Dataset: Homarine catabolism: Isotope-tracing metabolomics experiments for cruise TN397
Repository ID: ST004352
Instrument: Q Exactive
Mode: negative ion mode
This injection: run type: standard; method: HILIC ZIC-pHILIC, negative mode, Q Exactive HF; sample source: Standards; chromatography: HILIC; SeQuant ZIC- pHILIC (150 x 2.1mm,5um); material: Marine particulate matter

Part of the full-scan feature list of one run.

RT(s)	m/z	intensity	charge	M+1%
198	221.1546	5.9e4	-	-
198	134.0544	5.6e4	-	-
198	149.0543	5.5e4	-	-
199	213.0892	1.6e5	-	-
199	146.0464	9.5e4	-	-
199	141.0662	5.9e4	-	-
199	124.0588	5.8e4	-	-
199	200.0576	4.9e4	-	-
199	178.0728	4.5e4	-	-
200	65.9974	5.1e5	-	-
200	135.0668	3.1e5	-	-
200	174.0780	1.9e5	-	-
200	98.0349	1.9e5	-	-
200	183.0673	1.7e5	-	-
200	158.0465	1.6e5	-	-
200	117.0199	1.5e5	-	-
200	169.0514	1.1e5	-	-
200	176.0823	1.1e5	-	-
200	227.1052	1.0e5	-	-
200	85.0396	9.3e4	-	-
200	179.0570	9.0e4	-	-
200	229.0845	8.6e4	-	-
200	97.0033	7.4e4	-	-
200	193.0728	7.4e4	-	-
200	237.0894	7.1e4	-	-
200	243.1001	7.1e4	-	-
200	116.9335	7.0e4	-	-
200	199.0621	6.6e4	-	-
200	151.0506	6.4e4	-	-
200	103.0292	5.8e4	-	-
200	148.0701	5.7e4	-	-
200	223.0738	5.6e4	-	-
200	149.0714	5.2e4	-	-
200	115.0027	5.2e4	-	-
200	170.0467	5.2e4	-	-
200	116.0344	5.2e4	-	-
200	252.1006	4.5e4	-	-
200	145.0592	4.0e4	-	-
200	197.0831	6.0e4	-	-
200	88.0029	5.9e4	-	-
